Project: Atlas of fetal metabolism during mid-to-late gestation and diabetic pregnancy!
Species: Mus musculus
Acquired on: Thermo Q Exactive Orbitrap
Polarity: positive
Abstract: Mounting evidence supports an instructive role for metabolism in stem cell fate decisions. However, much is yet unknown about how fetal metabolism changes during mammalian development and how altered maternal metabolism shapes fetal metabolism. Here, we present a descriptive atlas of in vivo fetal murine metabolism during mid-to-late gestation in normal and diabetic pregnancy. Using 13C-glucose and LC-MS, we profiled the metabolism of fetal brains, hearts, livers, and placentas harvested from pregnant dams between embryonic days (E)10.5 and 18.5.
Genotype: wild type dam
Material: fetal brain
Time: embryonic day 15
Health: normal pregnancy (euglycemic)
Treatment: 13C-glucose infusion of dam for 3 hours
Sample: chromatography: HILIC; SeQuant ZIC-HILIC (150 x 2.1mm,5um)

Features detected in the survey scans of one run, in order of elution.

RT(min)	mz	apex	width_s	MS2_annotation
5.01	134.117	4.3e5	9
5.01	150.039	2.4e5	18
5.07	205.097	8.7e6	25	C11H13N2O2+
5.07	188.070	3.1e6	25
5.07	118.101	5.9e5	22
5.07	148.060	5.5e5	31
5.07	146.060	2.4e5	25
5.12	416.183	4.2e5	25
5.17	157.060	4.1e5	25
5.22	138.055	2.3e6	28
5.22	405.141	1.8e6	19
5.22	350.102	1.6e6	15
5.22	332.145	1.1e6	19
5.27	201.052	1.1e7	25
5.27	223.033	1.2e6	31
5.27	304.114	1.1e6	19
5.27	401.096	1.0e6	19
5.27	119.090	9.5e5	16
5.27	423.077	9.3e5	22
5.27	218.078	7.3e5	22
5.27	434.120	4.3e5	31
5.27	194.048	3.1e5	25
5.27	315.157	2.9e5	43
5.32	134.117	2.1e6	31
5.32	444.136	1.3e6	15
5.37	148.096	1.5e6	25
5.37	175.071	7.4e5	22
5.37	222.096	5.3e5	25
5.37	455.179	3.7e5	25
5.43	244.092	6.3e6	28
5.43	318.130	2.1e6	19
5.43	112.051	1.8e6	28
5.48	104.071	2.1e6	47
5.48	487.177	1.6e6	19
5.48	72.081	7.5e5	12
5.48	330.130	4.3e5	16
5.53	329.173	5.1e5	25
5.58	282.119	5.8e5	25
5.58	173.092	4.0e5	25
5.58	341.173	3.8e5	22
5.63	130.086	9.1e6	25	C6H12NO2+
5.63	152.056	8.9e5	16
5.69	170.092	4.9e6	29	3-methylhistidine, C7H11N3O2 [M+H]+
5.74	133.060	5.3e5	9
5.79	116.105	1.3e6	19
5.79	267.119	2.4e5	25
5.85	117.074	1.5e7	10
5.85	116.038	1.7e6	16
5.85	133.060	7.3e5	19
5.85	116.079	4.2e5	25
5.90	116.083	2.3e6	16
5.90	116.054	6.3e5	29
5.90	116.060	6.0e5	25
5.90	189.123	4.0e5	26
5.90	248.123	2.8e5	23
5.95	116.070	2.5e8	25
5.95	231.133	6.1e6	22	C10H19N2O4+
5.95	327.157	2.4e6	38
5.95	70.066	1.7e6	32
5.95	138.052	9.7e5	22
5.95	117.068	9.4e5	29
5.95	120.084	6.4e5	25
5.95	136.075	5.9e5	25
5.95	272.079	2.6e5	22
6.00	116.069	6.7e6	23
6.00	182.081	6.6e6	25	Tyrosine, C9H11NO3 [M+H]+
6.00	116.057	2.9e6	19
6.00	116.104	2.8e6	25
6.00	116.036	1.6e6	16
6.00	116.065	1.2e6	23
6.00	198.088	5.9e5	22
6.00	165.054	4.6e5	28
6.06	116.086	4.8e5	35
6.11	116.057	1.9e6	13
6.11	116.102	5.7e5	29
6.11	116.079	3.6e5	22
6.16	162.112	1.2e8	9
6.16	166.053	1.1e6	22
6.16	146.081	7.8e5	19	C6H12NO3+
6.16	117.076	2.5e5	38
6.16	143.081	2.4e5	25
6.21	122.081	2.0e6	25
6.21	162.106	1.2e6	25
6.21	162.091	9.3e5	12
6.21	130.159	4.0e5	25
6.21	162.097	2.8e5	25
6.21	162.101	2.5e5	25
6.27	162.116	2.9e6	18
6.27	162.118	2.5e6	19
6.27	116.075	1.5e6	28
6.27	162.168	1.2e6	9
6.27	197.089	4.5e5	22
6.27	162.084	4.3e5	22
6.27	333.168	2.7e5	25
6.27	160.154	2.4e5	25
6.32	162.112	2.1e8	19	C7H16NO3+
6.32	160.133	2.9e7	22
6.32	161.136	2.5e6	22
6.32	146.117	1.6e6	22	C7H16NO2+
6.32	385.127	1.3e6	22	C14H20N6O5S [M+H]+
6.32	163.109	7.3e5	25
6.37	175.107	7.3e6	25
6.37	162.166	1.3e6	25
6.37	162.056	8.7e5	25
6.37	162.099	2.6e5	25
6.42	247.057	4.8e5	19
6.48	104.071	2.9e6	22
6.53	284.133	7.0e5	19	C10H22NO8+
6.53	202.070	5.0e5	25
6.58	118.086	1.5e6	71
6.58	322.105	6.7e5	19
6.58	315.157	3.1e5	41
6.64	349.116	1.5e6	22	C12H21N4O6S+
6.74	102.055	3.2e6	22
6.74	134.081	6.2e5	25
6.74	120.079	3.9e5	19
6.74	120.051	3.8e5	19
6.74	205.068	3.2e5	22
6.74	212.177	2.4e5	25
6.79	212.094	2.9e7	38	C7H18NO4S+
6.79	191.102	1.5e6	19
6.79	74.061	1.2e6	13
6.79	331.152	9.4e5	22
6.79	229.118	7.3e5	51
6.79	120.101	5.9e5	22
6.79	290.133	5.5e5	19
6.79	142.047	5.4e5	16
6.79	148.096	4.6e5	22
6.79	120.070	4.4e5	19
6.79	120.052	3.6e5	19
6.79	120.029	3.4e5	16
6.79	120.081	3.3e5	22
6.79	120.069	3.3e5	19
6.84	120.065	6.0e7	19	C4H10NO3+
6.84	121.069	2.7e6	19
6.84	171.112	1.6e6	79
6.84	276.191	7.2e5	19	C12H26N3O4+
6.84	263.073	5.3e5	16
6.84	194.084	4.9e5	307
6.84	219.047	2.6e5	13
7.01	245.079	1.3e6	19
7.01	170.057	9.6e5	19
7.01	495.108	3.7e5	15
7.06	108.011	1.8e6	9
7.06	362.082	1.5e6	15
7.06	93.065	9.8e5	18
7.06	125.985	5.0e5	24
7.06	231.144	4.3e5	21
7.06	336.086	3.9e5	15
7.06	361.086	3.7e5	15
7.06	343.152	2.8e5	15
7.06	258.139	2.5e5	18
7.06	184.073	2.5e5	24	C5H15NO4P+
7.11	258.109	1.5e8	18	C8H21NO6P+
7.11	132.066	1.2e7	15
7.11	90.055	6.1e6	9
7.11	261.119	1.1e6	18
7.11	284.105	8.2e5	18
7.11	167.048	6.5e5	21
7.11	259.107	4.8e5	18
7.11	126.027	4.4e5	21
7.11	262.102	4.1e5	15
7.11	124.999	3.0e5	18
7.11	126.015	2.5e5	15
7.11	127.019	2.4e5	27
7.16	126.022	6.9e7	24
7.16	251.036	1.8e7	18	C4H15N2O6S2+
7.16	143.048	5.4e6	27
7.16	376.050	3.2e6	18
7.16	501.064	1.3e6	15
7.16	626.078	8.8e5	18
7.16	258.066	8.7e5	18
7.16	149.082	8.2e5	12
7.16	258.217	7.4e5	21
7.16	518.091	6.8e5	15
7.16	393.076	6.5e5	18
7.16	148.003	5.7e5	37
7.16	127.021	5.6e5	24
7.16	258.149	3.2e5	18
7.16	257.079	2.9e5	18
7.21	90.055	1.1e7	21
7.21	215.069	5.3e6	21
7.21	132.071	4.7e6	14
7.21	93.065	3.7e6	21
7.21	218.079	2.0e6	18
7.21	465.097	9.7e5	14
7.21	132.054	8.6e5	18
7.21	126.060	5.9e5	33
7.21	126.017	4.9e5	24
7.21	468.108	3.3e5	14
7.21	590.111	3.1e5	21
7.21	126.026	2.6e5	21
7.25	132.116	7.1e6	30
7.25	132.091	3.0e6	21
7.25	130.050	3.0e6	12
7.25	389.178	2.7e6	18
7.25	132.086	1.7e6	30
7.25	343.163	1.0e6	33
7.25	126.006	4.5e5	21
7.25	126.036	3.1e5	27
7.30	132.072	6.5e6	15
7.30	132.068	1.9e6	18
7.30	132.085	1.2e6	27
7.30	72.056	3.5e5	24
7.35	132.076	9.0e8	27	C4H10N3O2+
7.35	263.145	2.0e7	18	C8H19N6O4+
7.35	148.079	4.5e6	15
7.35	87.079	3.6e5	24
7.35	264.142	3.1e5	18
7.35	258.075	2.9e5	33
7.40	133.073	1.1e7	27
7.40	132.060	8.7e6	24
7.40	132.037	8.5e6	13
7.40	132.118	8.5e6	15
7.40	132.081	3.8e6	27
7.40	132.098	2.2e6	19
7.40	348.069	2.1e6	24
7.40	278.145	4.3e5	22
7.40	235.041	3.3e5	19
7.45	132.035	8.2e6	24
7.45	132.092	7.4e6	19
7.45	664.114	2.3e6	22
7.45	132.056	2.0e6	27
7.45	114.066	1.5e6	36
7.45	217.129	4.5e5	22
7.45	230.095	3.0e5	28
7.51	133.061	5.3e6	13
7.51	132.058	4.7e6	19
7.51	110.027	2.2e6	22
7.51	132.096	1.3e6	36
7.51	132.088	1.1e6	27
7.51	332.560	9.7e5	25
7.51	147.094	4.9e5	19
7.51	147.123	4.6e5	22
7.51	147.070	3.6e5	16
7.51	147.028	3.4e5	28
7.51	84.045	2.4e5	24
7.56	147.076	4.9e7	25	Glutamine, C5H10N2O3 [M+H]+
7.56	130.050	6.1e6	25
7.56	150.086	1.9e6	25
7.56	151.089	4.9e5	22
7.56	148.073	4.1e5	25
7.56	293.144	3.9e5	16
7.61	133.060	4.8e6	28
7.61	190.118	6.8e5	19
7.61	147.056	5.4e5	22
7.61	110.071	3.5e5	19
7.61	473.118	2.9e5	19
7.66	308.090	4.7e6	21
7.66	157.080	5.1e5	18
7.71	446.185	1.3e6	18	C16H32NO13+
7.71	86.060	1.2e6	12
7.71	315.142	8.7e5	15
7.71	278.124	6.0e5	18
7.76	184.099	1.8e6	9
7.76	315.157	1.3e6	33
7.76	146.117	9.3e5	18
7.76	190.070	6.8e5	18
7.76	491.155	5.0e5	18
7.76	104.098	3.0e5	21
7.76	104.081	2.4e5	27
7.81	104.071	3.1e7	15
7.81	105.074	5.0e6	21
7.81	106.077	4.4e6	18
7.81	216.062	3.1e6	21
7.81	106.050	2.2e6	12
7.81	87.044	1.8e6	21
7.81	185.070	1.2e6	12
7.81	88.048	2.9e5	24
7.81	98.983	2.5e5	15
7.86	184.007	4.3e6	21
7.86	184.101	2.9e6	18
7.86	399.128	9.4e5	18
7.86	184.086	5.9e5	30
7.86	124.999	4.3e5	21
7.86	148.012	3.2e5	21
7.86	104.083	2.5e5	18
7.86	102.055	2.5e5	36
7.86	89.051	2.4e5	15
7.91	184.073	4.7e8	27	C5H15NO4P+
7.91	367.138	5.1e7	21	C10H29N2O8P2+
7.91	148.060	3.2e7	27	glutamic acid, C5H9NO4 [M+H]+
7.91	150.067	1.3e7	27
7.91	149.063	1.0e7	27
7.91	151.070	3.7e6	24
7.91	152.073	1.4e6	27
7.91	550.203	8.7e5	15
7.91	104.059	3.2e5	21
7.91	153.077	3.0e5	27
7.96	184.046	4.6e6	21
7.96	184.081	3.2e6	24
7.96	184.137	2.8e6	24
7.96	184.066	2.7e6	27
7.96	106.050	2.0e6	18
7.96	184.079	1.8e6	30
7.96	185.070	1.5e6	15
7.96	76.040	1.5e6	21
7.96	184.089	9.5e5	18
7.96	184.054	9.5e5	27
7.96	206.055	9.1e5	36
7.96	184.059	8.6e5	24
7.96	367.162	3.8e5	21
7.96	367.157	3.1e5	21
7.96	339.141	2.9e5	33
8.01	395.160	1.5e6	30
8.01	184.039	1.2e6	21
8.01	427.104	1.0e6	27
8.01	184.091	8.1e5	15
8.01	184.109	6.8e5	12
8.01	136.051	5.9e5	12
8.01	389.120	4.4e5	24
8.01	184.094	3.4e5	27
8.01	98.984	3.2e5	18
8.01	367.211	2.6e5	21
8.01	184.034	2.6e5	24
8.06	184.044	2.4e6	19
8.06	184.049	6.0e5	24
8.06	144.065	3.5e5	24
8.12	176.055	7.4e6	21
8.12	162.076	6.1e6	24
8.12	132.076	2.7e6	31
8.12	158.044	8.5e5	21
8.12	359.167	2.7e5	16
8.12	381.102	2.5e5	18
8.17	134.044	4.5e6	21
8.17	176.103	3.7e6	21
8.17	135.048	1.1e6	21
8.17	184.009	8.7e5	25
8.17	159.076	5.2e5	21
8.22	399.143	4.3e6	21	S-adenosyl-L-methionine, C15H22N6O5S [M+H]+
8.22	262.050	3.0e6	52
8.22	118.061	2.4e6	18	C3H8N3O2+
8.22	245.112	2.9e5	18
8.27	489.113	2.3e6	19	Citicoline, C14H26N4O11P2 [M+H]+
8.27	76.040	4.9e5	18
8.27	245.060	4.4e5	15
8.32	173.021	1.2e6	19
8.32	176.031	2.4e5	19
8.37	276.118	4.6e5	22
8.43	231.097	6.1e5	19
8.43	325.042	4.6e5	19
8.43	395.108	3.0e5	19
8.48	212.043	8.5e6	19
8.48	608.087	1.5e6	19
8.48	625.113	6.1e5	19
8.48	423.077	3.9e5	16
8.48	204.086	3.8e5	16
8.48	191.066	3.6e5	19
8.48	423.129	3.2e5	13
8.53	428.035	4.1e6	22
8.53	195.042	1.4e6	25
8.58	192.032	3.5e6	25
8.58	353.061	6.3e5	16
8.63	569.054	3.6e5	19
8.69	325.091	3.7e5	22
8.69	110.071	2.6e5	56
8.74	142.026	1.9e7	25
8.74	156.076	7.7e6	53	C6H9N3O2 [M+H]+
8.74	283.044	2.9e6	19
8.74	424.063	1.2e6	19
8.74	353.113	7.7e5	25
8.74	143.029	4.7e5	25
8.74	565.082	4.5e5	19
8.79	164.008	3.4e5	38
8.84	268.102	2.4e5	22	C9H18NO8+
8.90	118.086	8.9e5	56
8.90	338.075	2.7e5	22
9.10	203.052	3.3e6	22
9.10	198.097	2.3e6	19
9.10	447.066	1.2e6	19
9.10	244.078	9.7e5	22
9.10	120.065	3.7e5	41
9.10	383.114	3.2e5	19
9.10	279.047	2.4e5	16
9.21	191.066	3.4e5	19
9.21	261.036	2.4e5	19
9.37	291.129	3.2e5	19
9.42	584.087	5.4e5	19	Uridine diphosphate glucose, C15H24N2O17P2 [M+NH4]+
9.42	405.008	3.2e5	25
9.47	194.084	5.1e5	618	C7H16NO3S+
9.47	239.138	4.3e5	588	C12H19N2O3+
9.53	212.094	2.3e7	139	C7H18NO4S+
9.58	508.001	5.4e6	22
9.58	570.997	1.2e6	22
9.58	422.035	6.0e5	22
9.58	529.968	5.4e5	19
9.58	525.028	3.7e5	22
9.58	364.064	3.6e5	19
9.68	243.073	6.5e5	32
9.68	278.063	4.1e5	19
9.68	242.641	3.0e5	22
9.73	375.113	2.8e5	19
9.78	118.086	8.7e5	29
9.84	175.144	1.4e6	26	C8H19N2O2+
9.84	131.118	2.6e5	26
9.89	305.097	7.6e6	16
9.89	631.168	9.8e5	16	C22H32N4NaO16+
9.89	408.160	8.8e5	19
9.89	148.060	7.0e5	19	C5H9NO4 [M+H]+
9.95	327.079	1.2e6	19	C11H16N2NaO8+
